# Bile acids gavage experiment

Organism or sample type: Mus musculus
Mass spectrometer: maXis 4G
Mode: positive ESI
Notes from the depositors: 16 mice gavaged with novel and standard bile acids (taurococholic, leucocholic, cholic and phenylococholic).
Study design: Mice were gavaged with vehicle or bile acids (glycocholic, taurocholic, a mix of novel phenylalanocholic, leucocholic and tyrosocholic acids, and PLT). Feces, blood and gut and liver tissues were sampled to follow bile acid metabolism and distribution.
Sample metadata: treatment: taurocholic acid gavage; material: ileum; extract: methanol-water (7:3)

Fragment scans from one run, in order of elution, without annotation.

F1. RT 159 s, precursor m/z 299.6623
#mz  RA
156.0786  100
110.0747  83
86.1018  25
189.0865  25
129.1065  15
157.0818  13
217.0802  11
120.0846  10
171.0798  10
111.0771  8
147.1142  8
84.0855  8
126.0564  7
102.0588  6
244.1644  6
154.0529  6
226.1207  6
223.1551  6

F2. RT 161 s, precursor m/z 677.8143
#mz  RA
677.8102  100
675.3386  83
136.0785  71
563.2183  68
348.1161  65
674.3391  64
366.1259  62
446.2567  48
545.2039  48
559.2331  41
558.2791  38
357.1615  35
557.2609  34
535.2214  33
175.1236  32
403.2283  31
401.1634  31
530.2142  31

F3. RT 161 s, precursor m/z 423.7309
#mz  RA
120.0838  100
191.1181  31
129.1053  31
343.2098  30
255.1454  26
136.0782  23
173.1306  20
175.1213  15
102.0592  14
219.1116  13
276.1321  12
201.1241  11
248.1577  11
147.1160  10
376.2509  10
230.1486  9
121.0857  9
234.1449  8

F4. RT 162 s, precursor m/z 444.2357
#mz  RA
215.1407  100
199.1452  98
171.1513  93
227.1011  85
110.0766  82
201.1229  81
187.0726  80
129.1048  78
243.1338  77
199.1063  53
173.1278  53
228.1319  48
186.0897  44
197.1273  44
171.1156  43
217.1173  41
132.1068  40
143.1196  39

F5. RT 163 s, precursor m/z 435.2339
#mz  RA
187.1083  100
203.1031  86
231.0979  63
244.1645  44
325.1860  22
140.0734  19
358.2065  17
185.0928  17
211.1442  15
176.1087  14
221.1283  12
183.1501  11
396.2195  11
120.0836  10
147.1146  9
173.1302  9
204.1073  9
168.0673  8

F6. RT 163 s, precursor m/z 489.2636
#mz  RA
175.1093  100
129.1048  85
171.1144  78
147.0779  75
184.0730  75
232.1286  74
201.1242  61
86.1028  59
202.0828  58
145.0629  56
110.0761  54
229.1148  53
201.0896  50
259.1019  50
215.1384  44
358.1707  41
155.0838  41
187.1064  37

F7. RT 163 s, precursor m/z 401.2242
#mz  RA
133.0637  100
129.1046  81
187.0732  45
110.0744  43
84.0854  43
187.1089  33
136.0788  31
201.1236  30
143.1200  27
86.1014  24
170.0957  24
183.1501  24
204.0989  24
258.1085  24
200.1771  24
124.0899  24
171.1153  23
183.1129  20

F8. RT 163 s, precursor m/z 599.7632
#mz  RA
136.0776  100
348.1179  62
366.1289  52
234.1434  23
235.1448  21
407.2252  21
152.0593  18
215.1388  16
175.0736  14
263.1373  14
216.0955  13
465.1967  12
203.0711  11
367.1280  10
433.2383  10
156.0789  9
213.1243  9
310.1758  8

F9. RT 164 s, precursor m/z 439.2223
#mz  RA
215.1391  100
143.1198  52
354.1701  49
110.0749  45
356.1437  35
267.1075  31
227.1032  28
171.1143  27
396.1500  27
424.1439  24
221.1029  20
199.1088  19
352.1966  17
378.1394  14
354.6719  12
216.1428  12
239.1138  11
156.0792  10

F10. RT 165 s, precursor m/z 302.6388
#mz  RA
120.0840  100
110.0746  93
156.0794  66
187.1060  40
129.1047  31
103.0572  21
86.1028  20
225.0954  19
84.0862  17
130.0931  16
121.0875  15
243.1108  15
147.1136  12
141.1048  11
226.1193  11
244.1090  10
175.1221  10
197.1030  9

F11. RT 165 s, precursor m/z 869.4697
#mz  RA
869.4675  100
325.1866  20
626.3084  14
358.2061  13
204.0900  13
568.3409  13
187.1095  12
627.3384  11
245.1881  11
356.1520  7
569.3470  7
639.3816  7
458.2285  7
314.1712  7
396.2253  6
851.4031  6
630.3159  5
229.1147  5

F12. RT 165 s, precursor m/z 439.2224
#mz  RA
215.1385  100
110.0749  79
143.1204  51
267.1083  36
356.1440  33
171.1133  33
354.1694  28
227.1019  26
396.1494  23
221.1022  23
424.1442  23
199.1084  19
136.0769  16
129.1062  16
235.1203  14
239.1133  14
378.1378  13
352.1981  12

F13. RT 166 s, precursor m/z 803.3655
#mz  RA
803.3687  100
365.1925  22
493.2506  21
622.2914  21
337.1966  17
422.2139  16
433.1745  10
129.1039  10
623.2905  8
244.1285  8
576.2404  7
633.2615  7
785.3555  6
226.1197  6
423.2160  5
494.2532  5
434.1752  5
594.2914  5

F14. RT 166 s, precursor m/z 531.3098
#mz  RA
218.1139  100
147.0790  66
201.1247  62
296.1957  58
183.1138  57
201.0884  44
173.1294  43
187.1447  26
130.0525  24
215.1387  24
86.1001  20
286.1711  16
184.0626  11
185.1289  11
385.2440  10
173.0948  10
202.0878  10
219.1141  10

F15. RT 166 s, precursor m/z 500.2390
#mz  RA
185.1660  100
257.1225  67
156.0790  51
213.1614  49
187.1086  25
215.1400  21
129.1049  20
136.0785  19
201.1267  18
239.1134  17
203.1001  16
240.1322  15
185.0946  15
86.1025  13
110.0748  12
197.1302  12
258.1403  12
213.0916  11

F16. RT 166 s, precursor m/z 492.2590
#mz  RA
237.1342  100
129.1056  94
166.0624  57
218.1505  49
203.1027  43
220.1066  40
243.1332  39
231.0980  38
102.0586  30
187.0728  27
240.1356  26
203.0694  23
159.0783  21
350.2163  21
173.0952  21
359.1496  20
286.1399  20
187.1088  19

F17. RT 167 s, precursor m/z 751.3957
#mz  RA
751.3969  100
446.2579  67
248.1591  18
120.0844  15
447.2633  15
288.1345  11
428.2483  10
282.1436  9
593.3239  9
199.1081  9
230.1520  7
349.2069  7
733.3869  6
181.0988  5
300.1519  5
359.1888  5
171.1150  4
594.3266  4

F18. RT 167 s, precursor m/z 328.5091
#mz  RA
120.0845  100
110.0748  94
129.1052  65
237.1362  40
166.0623  34
223.1588  28
251.1516  26
84.0869  26
209.1384  25
201.1228  25
136.0792  24
229.1576  23
213.0961  21
158.0957  19
102.0610  18
175.1199  17
252.1463  17
240.1316  17

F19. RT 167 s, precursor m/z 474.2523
#mz  RA
120.0839  100
110.0748  38
187.1085  30
225.0971  25
130.0519  21
243.1355  18
147.0786  15
86.1009  15
215.1049  15
282.1196  15
244.0906  15
129.1048  14
215.1383  14
198.0796  14
195.0910  13
235.1068  12
173.0941  11
181.0626  11

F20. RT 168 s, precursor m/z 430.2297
#mz  RA
215.1393  100
187.1091  50
242.1475  48
229.1540  46
129.1048  43
217.1183  42
201.1227  40
187.1457  32
187.0728  31
169.1354  31
229.1198  29
213.0867  25
143.1200  24
203.1025  23
197.1278  20
173.1300  20
86.1031  20
216.1026  19

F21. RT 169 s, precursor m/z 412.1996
#mz  RA
251.1501  100
110.0750  86
129.1053  78
213.0872  66
147.1150  55
136.0773  54
120.0829  53
133.0640  47
102.0617  42
127.0514  42
156.0786  42
201.1253  41
217.0851  39
234.1239  38
352.1599  36
284.1212  35
229.1553  35
166.0616  34

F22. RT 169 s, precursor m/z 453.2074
#mz  RA
177.1035  100
120.0844  44
205.0979  43
343.2069  28
255.1438  21
175.1198  10
178.1072  9
272.1711  8
288.0818  5
129.1058  5
121.0875  5
256.1477  5
185.1652  5
206.0987  5

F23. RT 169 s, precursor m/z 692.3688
#mz  RA
692.3690  100
303.1471  34
463.2185  34
320.1665  28
129.1064  26
258.1070  23
229.1187  23
316.1523  21
373.1320  20
217.0845  20
593.3000  18
143.1213  17
373.2071  17
84.0860  17
228.1375  16
286.1396  16
187.1102  16
431.1725  15

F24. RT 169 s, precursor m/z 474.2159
#mz  RA
215.1390  100
187.1086  90
243.1317  65
203.1035  57
183.1126  56
217.1178  54
229.1224  53
171.1132  44
129.1066  44
229.1542  37
143.1190  36
120.0839  36
86.1010  32
200.1391  31
358.1613  30
147.1143  30
214.1208  30
215.1019  27

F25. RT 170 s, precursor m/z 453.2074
#mz  RA
177.1034  100
120.0841  51
205.0980  41
343.2076  29
255.1446  29
272.1720  15
175.1204  12
178.1061  10
136.0788  7
191.1160  6
244.0938  6
185.1672  6
206.1035  6
359.1234  6
276.1365  5
129.1066  5
217.0825  5
270.1059  5

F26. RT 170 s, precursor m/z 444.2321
#mz  RA
201.1241  100
183.1135  60
229.1534  37
244.0910  33
232.1382  31
416.2583  27
345.2220  25
211.1076  24
102.0596  22
129.1052  22
175.1208  21
216.1005  18
229.1187  17
173.1304  16
185.1658  15
231.0970  13
315.1285  13
215.1369  13

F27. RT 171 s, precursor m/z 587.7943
#mz  RA
587.7932  100
263.1022  50
147.1141  25
120.0839  18
187.1094  18
246.1807  17
244.1273  16
235.1097  15
129.1059  14
130.0898  13
362.1694  13
585.3162  12
456.7512  12
229.1190  12
399.2211  11
407.2096  10
586.2645  9
147.0826  9

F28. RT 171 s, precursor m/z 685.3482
#mz  RA
156.0784  100
685.3497  56
269.1597  32
201.1240  23
399.1876  22
417.1966  20
173.1302  18
110.0751  15
217.0813  13
288.1546  13
270.1437  11
485.2325  10
398.2003  9
330.1644  8
199.0717  7
157.0809  6
380.1909  5
251.1530  5

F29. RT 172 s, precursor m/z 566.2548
#mz  RA
215.1387  100
356.1900  58
201.0870  54
453.2794  33
489.2654  33
205.0993  28
257.1255  28
358.1933  22
244.1276  21
328.1939  21
104.0577  21
156.0775  19
187.1109  19
326.2036  19
129.1053  18
233.0964  18
186.0868  18
201.1241  18

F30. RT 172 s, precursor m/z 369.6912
#mz  RA
215.1400  100
129.1072  96
166.0612  89
110.0755  79
237.1357  73
175.1208  47
120.0833  38
213.0859  34
173.1276  32
143.1210  32
86.1026  29
84.0865  29
136.0766  27
147.1134  25
130.1083  24
183.1488  24
201.1250  24
220.1070  24

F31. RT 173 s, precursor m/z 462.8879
#mz  RA
156.0785  100
110.0750  51
423.2312  36
255.1432  29
296.1337  26
433.1930  26
405.1981  25
169.0984  23
120.0843  22
284.1216  17
326.1797  14
275.1256  13
268.1651  12
141.1038  11
235.1123  11
278.1262  11
129.1057  11
362.1561  10

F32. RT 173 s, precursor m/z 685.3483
#mz  RA
156.0779  100
685.3528  56
484.2734  45
394.1223  28
417.2015  26
173.1303  26
269.1610  24
201.1259  23
136.0756  22
399.1815  20
110.0752  19
217.1188  18
217.0802  17
227.1036  16
288.1567  16
231.0995  15
187.1133  15
362.0988  14

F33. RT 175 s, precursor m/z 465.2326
#mz  RA
110.0749  100
120.0840  72
156.0786  68
199.1082  51
171.1152  49
221.1154  29
141.1043  23
201.0881  21
318.1667  19
245.1275  18
217.1335  18
169.0994  17
296.1347  17
203.1037  16
166.0863  16
405.1972  15
267.1319  15
185.0940  15

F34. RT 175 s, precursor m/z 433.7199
#mz  RA
365.1907  100
110.0760  98
143.1214  83
86.1007  62
348.1658  62
189.1243  55
132.1049  54
347.1812  49
129.1051  49
215.1385  45
157.1349  44
210.1246  41
183.1150  39
227.1019  38
244.1638  32
187.1092  31
320.1725  26
136.0793  26

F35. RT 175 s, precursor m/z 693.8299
#mz  RA
413.1666  100
360.1342  67
342.1281  60
156.0768  49
431.1790  39
693.8322  37
691.3304  32
433.1882  30
692.3245  27
296.1338  23
169.1001  21
240.1310  20
414.1636  18
241.0797  17
405.1948  17
110.0773  17
690.3615  16
244.1327  15

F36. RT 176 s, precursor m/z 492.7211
#mz  RA
215.1411  100
230.0757  96
217.1183  91
129.1064  84
110.0755  75
217.0824  65
229.1167  59
201.1248  56
244.1364  53
272.1617  48
245.0760  45
226.1564  44
202.0842  44
471.2130  42
184.0730  42
203.1041  42
221.0770  38
159.0967  36

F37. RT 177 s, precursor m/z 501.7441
#mz  RA
245.0764  100
217.0818  75
416.2592  15
246.0810  12
181.0617  9
232.1398  8
199.0713  8
344.1443  7
218.0837  7
201.1229  7
242.1512  7
218.1133  6
201.0847  6
175.1221  6
215.1389  5
173.1307  5
315.1271  5
171.1124  5

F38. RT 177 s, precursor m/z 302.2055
#mz  RA
86.1012  100
110.0754  62
84.0871  39
157.1361  37
120.0855  36
103.0597  27
111.0782  24
129.1047  22
112.0943  17
143.1198  16
136.0755  16
183.1132  15
130.0879  14
168.0793  13
85.0831  12
158.1006  11
116.0760  11
132.0880  11

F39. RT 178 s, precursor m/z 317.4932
#mz  RA
110.0752  100
156.0785  55
131.0841  28
86.1017  26
181.1097  24
209.1036  21
227.1150  20
157.1364  12
136.0879  10
111.0777  9
251.1510  8
201.1231  8
129.1075  8
166.0643  7
203.0676  5
295.1036  5
234.1264  5
223.1544  5

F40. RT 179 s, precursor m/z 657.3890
#mz  RA
327.2025  100
228.1354  68
199.1451  50
398.2393  40
299.1703  40
171.1507  36
426.2748  30
398.2763  30
299.2072  28
270.1825  22
370.2054  20
469.2770  18
497.3062  17
459.2526  14
370.2437  13
215.1377  13
171.1138  13
200.1400  12

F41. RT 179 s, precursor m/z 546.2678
#mz  RA
187.1086  100
110.0753  42
156.0775  41
201.1253  31
207.1124  31
129.1046  30
229.1181  29
343.1620  28
215.1396  27
244.0932  25
315.1285  25
235.1120  24
300.1533  22
414.2011  22
214.1188  22
318.1651  21
169.0991  20
288.1531  19

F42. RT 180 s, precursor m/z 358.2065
#mz  RA
201.1241  100
175.1204  33
197.1295  22
246.1555  21
229.1278  20
156.1039  19
214.1547  16
158.0943  16
196.1459  15
141.1055  15
86.1018  14
242.1505  12
183.1158  9
202.1272  9
184.0989  7
224.1391  7
136.0770  5
116.0753  5

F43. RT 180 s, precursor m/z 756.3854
#mz  RA
756.3889  100
156.0818  67
269.1617  53
539.2822  31
753.3487  28
187.1072  24
542.2887  24
325.1819  23
215.1410  20
470.2272  20
270.1418  19
212.0998  18
488.2342  17
342.1267  17
400.2154  16
201.1253  15
229.1534  13
102.0616  13

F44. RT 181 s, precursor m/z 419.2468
#mz  RA
116.0747  100
171.0782  93
173.1295  60
161.0936  51
143.0840  42
189.0885  30
86.1016  28
183.1151  23
120.0848  22
98.0649  20
110.0740  20
201.1255  19
136.0768  16
242.1483  15
129.1066  14
155.1205  12
112.0432  11
172.0796  11

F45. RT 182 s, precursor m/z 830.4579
#mz  RA
275.1330  100
830.4604  85
457.2640  76
359.1922  56
556.3334  51
258.1068  51
374.2006  46
228.1345  41
443.2493  40
231.1001  35
828.4493  33
330.1650  31
557.3375  26
257.1237  23
684.3864  21
470.2609  20
439.2537  18
571.3091  18

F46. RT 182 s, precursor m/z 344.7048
#mz  RA
244.1644  100
187.1451  71
147.1154  32
201.1240  28
215.1398  23
130.0901  18
226.1543  18
129.1059  17
187.1093  14
173.1268  13
86.1011  12
188.1481  12
143.1210  11
120.0853  10
183.1150  10
132.1051  9
245.1698  9
104.0557  9

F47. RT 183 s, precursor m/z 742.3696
#mz  RA
742.3727  100
156.0785  77
269.1602  45
474.2191  20
272.1591  19
471.2188  18
456.2061  16
110.0755  14
316.1493  13
384.1844  13
159.0780  10
584.3004  8
587.3053  7
270.1635  7
724.3668  7
325.1879  6
201.1242  5
298.1424  5

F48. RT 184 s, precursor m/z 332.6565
#mz  RA
156.0784  100
136.0783  58
110.0755  42
253.1299  36
235.1177  34
237.1238  31
120.0839  23
174.0928  12
192.1039  11
166.0621  9
157.0796  8
235.0830  8
173.1296  8
132.1058  7
91.0588  7
129.1054  7
135.0699  6
188.0711  6

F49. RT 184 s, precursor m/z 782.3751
#mz  RA
782.3791  100
269.1603  29
383.2019  16
765.3555  14
651.2823  12
553.3081  10
287.0949  9
252.1091  6
230.0764  6
764.3651  6
652.2817  5
766.3561  5
623.2886  5
400.1841  4
554.3103  4
669.3011  4
110.0745  4
366.1728  3

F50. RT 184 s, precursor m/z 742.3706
#mz  RA
325.1861  100
440.2506  84
742.3788  56
626.3141  39
156.0783  36
230.1138  31
512.2687  27
326.1839  25
441.2510  25
302.1315  21
269.1610  20
511.2894  17
231.0979  17
297.1932  15
396.2191  14
183.1505  14
399.1878  14
326.1335  13

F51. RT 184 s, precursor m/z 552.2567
#mz  RA
318.1630  100
136.0786  35
199.1086  32
279.0984  29
207.1151  24
251.1055  23
319.1678  18
255.1443  16
215.1407  13
217.1179  12
235.1074  12
171.1138  12
282.1454  12
300.1556  12
230.1149  12
187.1068  11
221.1128  11
129.1061  10

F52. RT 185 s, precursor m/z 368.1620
#mz  RA
120.0838  100
110.0760  22
130.0667  17
136.0782  16
132.0844  15
158.0986  14
129.1055  13
84.0851  12
206.1021  12
121.0857  11
103.0582  10
104.0576  9
251.1188  7
141.1034  7
105.0729  6
156.0768  6
91.0582  6
147.1152  6

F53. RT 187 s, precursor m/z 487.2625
#mz  RA
242.1497  100
243.1333  96
215.1399  85
187.1086  80
201.1247  78
171.1142  76
229.1181  76
197.1278  67
246.1436  63
143.1200  59
86.1015  56
120.0853  53
357.1797  51
244.1274  46
110.0758  44
358.1642  39
136.0797  37
270.1812  36

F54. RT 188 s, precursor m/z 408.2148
#mz  RA
258.1071  100
286.1390  89
187.0725  53
212.1037  53
357.1767  46
171.1156  46
129.1054  46
371.1888  45
143.1205  43
185.1317  40
186.0890  36
300.1585  36
155.0840  32
199.1799  32
86.1009  29
161.0934  29
147.1153  26
120.0835  22

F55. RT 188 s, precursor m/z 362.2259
#mz  RA
120.0836  100
255.1453  85
217.1342  61
175.1213  57
129.1047  52
110.0751  49
272.1701  48
263.1385  48
201.1253  47
143.1198  46
141.1049  46
155.0832  41
116.0751  38
86.1016  37
215.1410  36
156.0789  31
102.0597  30
185.1654  30

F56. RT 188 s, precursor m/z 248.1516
#mz  RA
225.0906  100
155.1192  64
226.0946  45
112.1159  44
113.0728  29
210.0624  21
131.0539  19
120.0606  19
147.0452  18
110.0781  18
130.0693  17
211.0763  15
229.1994  15
182.0748  14
107.0533  14
183.0806  13
179.0891  12
146.0404  12

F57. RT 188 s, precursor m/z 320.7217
#mz  RA
244.1655  100
143.1211  65
147.1159  47
120.0849  28
130.0903  25
226.1557  23
86.1010  17
129.1053  17
199.1820  16
185.1651  14
245.1662  14
84.0865  13
213.1600  7
116.0755  6
156.0795  5
171.1135  5
110.0747  5
148.1212  4

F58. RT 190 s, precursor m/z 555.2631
#mz  RA
156.0788  100
318.1664  72
243.1109  56
304.1249  56
340.1881  48
269.1602  48
287.0972  40
136.0771  39
398.2026  36
199.1062  34
269.0869  34
453.2729  32
227.1025  32
243.1350  32
211.1450  30
398.1297  30
502.1872  28
215.1418  27

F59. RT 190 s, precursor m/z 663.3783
#mz  RA
663.3786  100
230.0773  66
661.3270  29
343.1623  26
456.2897  24
660.3488  16
584.3862  11
385.1495  10
185.1262  9
175.1174  9
315.1656  9
344.1588  8
200.1434  8
528.2324  8
498.2460  7
245.1216  7
231.0758  7
136.0774  7

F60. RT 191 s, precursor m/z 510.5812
#mz  RA
488.2807  100
136.0783  86
417.2441  49
175.1204  39
304.1603  37
489.2829  25
493.2528  21
201.0878  19
110.0750  17
252.1083  17
102.0593  17
380.1680  14
379.1834  13
418.2472  13
173.0932  13
287.1346  13
86.1015  13
422.2112  12
